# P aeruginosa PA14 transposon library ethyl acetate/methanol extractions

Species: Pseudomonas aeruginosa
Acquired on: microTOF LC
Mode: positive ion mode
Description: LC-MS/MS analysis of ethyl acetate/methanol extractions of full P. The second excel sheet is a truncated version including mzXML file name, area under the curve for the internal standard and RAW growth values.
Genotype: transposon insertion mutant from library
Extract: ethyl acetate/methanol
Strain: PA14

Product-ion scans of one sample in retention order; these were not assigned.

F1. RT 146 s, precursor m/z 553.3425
440.251   189
343.204   91
326.184   104
325.191   298
309.147   262
307.180   85
244.133   128
230.159   181
229.156   999
212.105   631
211.144   148
184.109   107
183.150   171
167.083   83

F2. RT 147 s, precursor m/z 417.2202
359.142   86
274.160   143
256.148   101
254.112   70
234.109   82
229.145   101
217.132   299
156.086   116
155.085   999
142.069   110
127.089   440
120.087   86
116.074   177
70.069   78

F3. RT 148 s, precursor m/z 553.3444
440.253   203
343.196   115
326.176   127
325.189   235
309.148   210
267.138   87
230.159   128
229.156   999
212.104   519
211.145   133
195.076   92
184.109   91
183.150   150
167.084   96

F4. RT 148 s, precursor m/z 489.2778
376.187   190
374.217   156
279.133   387
263.139   357
261.121   761
245.130   240
233.129   871
229.156   167
217.133   143
212.144   160
211.145   999
183.150   800
136.076   342
86.097   184

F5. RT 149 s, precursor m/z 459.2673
361.194   135
360.192   768
348.187   52
343.208   30
264.143   115
263.140   999
217.137   31
213.126   53
197.130   181
195.117   50
170.136   34
169.136   285
120.083   31
70.068   91

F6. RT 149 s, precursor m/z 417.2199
364.257   77
304.155   140
302.147   168
285.127   96
274.149   172
235.095   91
217.135   200
159.097   117
156.091   104
155.083   999
154.096   81
127.090   489
84.047   89
70.065   119

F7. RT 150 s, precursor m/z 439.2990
327.211   117
326.209   856
230.157   63
229.156   999
213.124   31
211.144   293
195.114   35
184.155   52
183.150   358
126.059   37
98.062   71
86.098   61
70.068   79

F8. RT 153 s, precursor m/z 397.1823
383.122   449
382.125   469
374.154   355
371.152   396
328.150   362
297.120   999
286.069   603
273.117   456
267.098   456
259.106   442
252.081   362
250.057   476
249.113   677
207.046   422

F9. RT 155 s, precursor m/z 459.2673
364.217   80
361.201   158
360.194   999
355.130   46
346.139   40
264.146   130
263.142   948
235.105   59
197.127   230
195.112   67
170.141   60
169.136   398
126.055   51
70.067   216

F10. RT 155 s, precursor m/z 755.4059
527.244   64
441.245   164
440.246   565
424.228   79
327.175   73
316.147   62
314.163   78
244.125   78
230.153   154
229.156   999
213.103   91
212.106   688
175.076   79
86.095   70

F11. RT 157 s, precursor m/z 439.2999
326.209   134
324.228   37
229.156   154
212.148   105
211.147   999
184.154   70
183.151   824
116.072   115
98.061   41
86.100   96
70.068   59

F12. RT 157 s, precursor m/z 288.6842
282.083   117
267.170   120
257.139   343
223.154   866
212.123   120
186.090   133
178.135   929
171.060   120
161.105   123
160.055   130
116.077   410
110.074   999
93.047   166
70.068   216

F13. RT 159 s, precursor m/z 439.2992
326.210   193
324.225   49
230.161   36
229.156   285
212.148   95
211.146   999
184.155   63
183.150   936
116.073   98
98.063   55
86.099   95
70.067   112

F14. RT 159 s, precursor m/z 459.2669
364.225   56
361.195   113
360.191   790
264.144   235
263.140   999
250.134   31
223.152   39
217.131   39
197.133   111
195.114   37
170.135   66
169.136   161
98.061   51
70.066   108

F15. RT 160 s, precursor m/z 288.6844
269.079   75
251.150   272
233.136   120
223.156   571
206.128   77
193.132   75
192.140   84
179.136   100
178.133   678
169.090   70
141.098   72
110.072   999
95.066   86
70.069   276

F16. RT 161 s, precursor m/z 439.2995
327.213   32
326.209   283
324.226   46
230.158   56
229.154   360
212.149   151
211.145   999
184.153   71
183.151   954
126.056   60
116.073   137
98.060   41
86.098   221
70.071   100

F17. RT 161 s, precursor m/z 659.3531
491.244   105
345.185   188
344.184   999
316.168   91
298.154   67
247.126   87
245.125   79
229.119   96
227.104   338
217.132   48
199.109   165
169.099   268
141.105   139
120.082   77

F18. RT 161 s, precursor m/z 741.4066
513.296   110
512.287   501
485.299   179
484.296   522
365.223   417
337.225   466
302.151   115
245.127   188
240.166   162
231.116   114
230.114   999
217.135   261
183.147   297
155.083   281

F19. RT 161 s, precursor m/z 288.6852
252.151   72
251.153   326
239.089   72
224.152   174
223.157   544
206.119   85
179.139   104
178.132   691
138.070   85
122.076   85
116.072   142
110.073   999
83.063   109
70.067   155

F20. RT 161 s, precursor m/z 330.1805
316.165   313
298.156   616
270.159   842
245.126   145
218.140   129
217.133   325
200.100   157
199.116   129
170.101   129
169.097   999
141.104   353
120.082   280
118.091   252
70.068   389

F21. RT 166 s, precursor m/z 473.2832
359.661   92
340.156   82
263.146   106
247.061   122
246.138   87
230.156   183
229.157   999
224.984   108
218.140   85
217.131   539
195.109   132
183.151   209
159.065   85
70.068   273

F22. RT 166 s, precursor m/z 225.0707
208.085   57
207.057   383
197.063   91
184.979   102
183.042   83
180.063   254
179.060   999
178.032   68
171.059   55
170.052   59
168.047   102
150.040   59
119.048   80
97.967   55

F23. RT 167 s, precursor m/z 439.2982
373.229   67
367.842   76
327.210   215
326.209   763
284.121   82
250.104   66
230.159   76
229.155   999
213.126   76
211.144   495
184.159   69
183.149   390
86.099   64
70.067   241

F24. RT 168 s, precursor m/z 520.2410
511.719   153
498.226   144
476.227   267
475.726   999
463.714   150
431.189   159
430.188   226
422.206   150
394.701   162
394.194   332
392.188   147
391.681   552
310.155   156
271.122   209

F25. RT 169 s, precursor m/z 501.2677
337.228   217
261.122   309
252.134   238
245.132   178
233.127   372
231.115   241
230.115   999
229.098   294
217.134   229
213.088   253
183.148   281
155.083   285
136.078   157
70.069   153

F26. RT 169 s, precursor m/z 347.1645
324.143   269
319.152   289
310.151   999
301.149   989
300.137   487
276.114   279
272.136   444
271.129   321
264.118   246
262.130   240
216.089   260
136.077   717
119.049   282
91.056   311

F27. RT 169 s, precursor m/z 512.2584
502.263   337
405.207   130
394.208   173
360.219   122
359.212   321
337.212   178
309.163   135
261.126   337
234.123   162
233.134   170
230.111   274
217.134   946
136.078   999
119.053   205

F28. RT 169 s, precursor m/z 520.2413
476.732   412
476.227   725
475.727   999
454.197   272
440.193   189
430.182   236
422.706   376
422.212   230
394.693   258
394.194   830
392.191   207
391.682   559
310.149   416
272.135   303

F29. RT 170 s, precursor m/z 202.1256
202.123   410
182.094   59
176.979   75
172.070   140
161.081   49
160.077   121
159.069   999
146.062   65
144.043   57
138.926   65
133.054   51
131.062   55
120.047   129
105.049   71

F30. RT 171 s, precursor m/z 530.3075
302.151   50
284.141   86
230.159   109
229.156   999
217.134   46
183.149   40
156.085   32
155.083   315
127.090   244
120.084   38
70.068   50

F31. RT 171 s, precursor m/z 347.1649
345.660   452
333.151   266
319.655   213
310.152   395
301.149   369
278.114   205
272.132   999
259.123   254
254.122   224
199.117   334
167.065   243
136.076   482
119.052   182
91.053   342

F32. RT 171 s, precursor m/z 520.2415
476.234   718
475.725   999
462.725   216
454.207   189
438.700   286
422.195   216
394.700   221
394.195   265
392.185   235
391.683   224
373.162   184
345.668   173
272.132   251
136.074   378

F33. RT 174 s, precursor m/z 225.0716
225.068   140
208.065   87
207.053   350
197.067   59
184.975   51
180.061   64
179.062   999
176.979   57
174.992   57
170.049   74
154.904   62
153.050   55
152.052   131
143.050   49

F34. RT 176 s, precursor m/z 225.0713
225.069   338
207.051   496
197.064   70
184.970   83
181.071   190
180.061   148
179.064   999
170.061   80
153.046   150
152.050   115
128.044   178
120.045   68
116.971   93
84.961   75

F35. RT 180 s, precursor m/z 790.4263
530.303   100
408.198   72
384.234   229
383.229   999
286.177   280
262.122   95
261.125   214
245.135   81
233.129   128
230.154   78
229.155   561
217.135   80
155.085   102
120.083   102

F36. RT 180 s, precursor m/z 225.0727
208.054   74
207.056   484
197.073   60
181.077   46
180.065   204
179.061   999
178.058   56
176.988   58
174.979   56
172.062   54
171.060   46
170.055   94
152.048   92
140.962   64

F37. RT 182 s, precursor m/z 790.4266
790.419   169
627.354   90
530.299   187
408.193   81
384.235   172
383.229   999
286.178   238
262.127   90
261.125   110
245.129   72
233.131   193
229.156   435
155.083   184
120.082   96

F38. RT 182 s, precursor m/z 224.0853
208.063   64
207.056   176
196.081   38
184.965   50
181.081   38
180.060   84
179.064   999
170.053   54
163.110   43
157.166   38
153.051   33
152.054   77
150.033   40
109.072   46

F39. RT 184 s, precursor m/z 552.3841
468.229   36
434.662   36
324.231   132
321.080   35
306.213   68
255.169   36
233.127   38
230.155   44
229.154   999
212.145   149
211.142   376
184.151   84
183.150   371
70.069   51

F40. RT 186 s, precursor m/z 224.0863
208.058   70
207.056   324
197.069   91
182.089   36
181.076   100
180.063   177
179.060   999
172.969   31
171.064   34
170.063   72
153.045   35
152.054   94

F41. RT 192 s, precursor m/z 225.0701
225.068   254
207.057   393
197.074   101
194.015   66
192.951   101
184.965   58
180.067   175
179.061   999
174.983   84
171.134   94
171.059   76
170.052   61
152.048   107
105.003   63

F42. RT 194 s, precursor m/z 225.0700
225.068   362
207.059   597
198.082   91
197.072   100
181.080   100
180.063   171
179.060   999
178.023   77
157.005   88
154.072   86
153.045   80
152.911   83
120.051   83
101.949   91

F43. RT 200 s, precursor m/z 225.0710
208.066   126
207.062   173
198.076   32
197.070   54
193.093   35
184.961   36
180.063   183
179.060   999
171.053   72
159.064   56
153.049   111
152.050   79

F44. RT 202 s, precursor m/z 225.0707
225.067   144
208.061   62
207.057   317
197.074   41
180.065   141
179.061   999
170.058   53
159.071   33
153.049   64
152.051   86

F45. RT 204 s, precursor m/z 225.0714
208.061   44
207.055   330
197.069   69
180.062   148
179.062   999
170.060   56
153.048   33
152.049   55

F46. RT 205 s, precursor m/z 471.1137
412.842   44
410.980   43
286.154   41
275.060   53
274.057   79
273.062   61
262.046   86
255.049   88
253.042   76
248.049   150
247.049   999
244.170   116
208.060   56
207.062   97

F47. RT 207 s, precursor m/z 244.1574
242.156   110
212.109   103
210.093   124
186.084   110
185.083   167
184.075   202
175.064   94
172.076   401
162.055   175
160.071   119
159.067   999
158.060   140
146.061   117
130.064   115

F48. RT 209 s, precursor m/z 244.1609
242.153   200
199.086   161
193.935   148
185.081   252
184.075   222
183.074   135
178.994   156
173.083   348
172.081   200
168.085   161
160.071   239
159.066   999
158.060   278
145.054   152

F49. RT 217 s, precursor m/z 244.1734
242.156   488
216.105   116
201.101   99
200.102   99
185.096   102
184.078   406
174.048   95
173.083   167
172.076   815
160.071   484
159.070   999
146.062   174
130.067   157
91.053   109

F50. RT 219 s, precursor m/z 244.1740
244.171   999
242.162   117
240.145   30
186.088   32
185.082   62
184.077   155
175.059   51
173.081   50
172.081   122
162.053   43
160.075   86
159.066   662
158.054   42
120.043   30

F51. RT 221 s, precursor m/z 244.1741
244.171   999
242.158   80
188.069   27
186.095   55
185.086   50
184.077   51
175.068   48
173.086   38
172.077   108
162.056   28
160.077   65
159.068   582
158.059   29
146.058   39

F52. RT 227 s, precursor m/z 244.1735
242.153   182
231.938   49
185.087   77
184.073   301
175.065   50
173.086   99
172.075   449
160.070   263
159.068   999
158.050   72
157.037   49
148.024   72
146.063   123
130.063   49

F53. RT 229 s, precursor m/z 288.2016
288.198   405
286.180   407
271.192   207
270.184   999
199.102   94
198.093   351
186.081   185
185.083   136
184.075   211
176.068   86
172.074   225
160.076   199
159.068   648
158.063   94

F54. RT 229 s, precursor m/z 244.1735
242.149   209
198.084   52
185.083   217
184.075   323
173.082   110
172.079   682
168.088   73
167.073   54
160.073   179
159.069   999
158.061   136
148.032   73
145.051   63
130.070   103

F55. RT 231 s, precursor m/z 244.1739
244.171   999
242.154   138
199.090   29
185.081   36
184.079   132
175.061   23
173.081   77
172.076   261
168.082   29
160.074   81
159.068   567
146.057   29
145.054   34
130.062   31

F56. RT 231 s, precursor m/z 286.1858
286.183   999
270.183   548
240.131   265
226.124   207
212.101   186
198.093   691
196.080   228
184.077   609
183.067   213
175.062   247
172.077   268
162.055   402
159.069   353
158.061   274

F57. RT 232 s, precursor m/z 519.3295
442.148   33
370.339   42
340.085   33
336.883   39
324.654   37
261.168   235
260.165   999
259.147   54
258.150   232
193.048   43
170.052   31
162.057   45
159.064   36
144.050   31

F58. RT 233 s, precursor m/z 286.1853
270.183   160
202.085   189
198.092   688
186.083   201
185.086   163
184.075   999
175.065   459
173.088   157
172.071   255
162.054   223
160.070   258
159.070   654
158.055   267
146.069   160

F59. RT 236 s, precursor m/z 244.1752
244.172   999
242.155   75
186.088   14
185.084   45
184.078   107
175.064   15
173.082   27
172.076   155
168.082   12
160.074   41
159.069   377
158.059   22
130.069   13

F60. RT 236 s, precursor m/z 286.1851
284.197   203
199.102   245
198.098   363
188.069   444
186.063   380
185.080   345
184.074   778
176.071   238
175.062   292
174.055   217
172.077   658
162.053   721
159.070   999
158.062   196
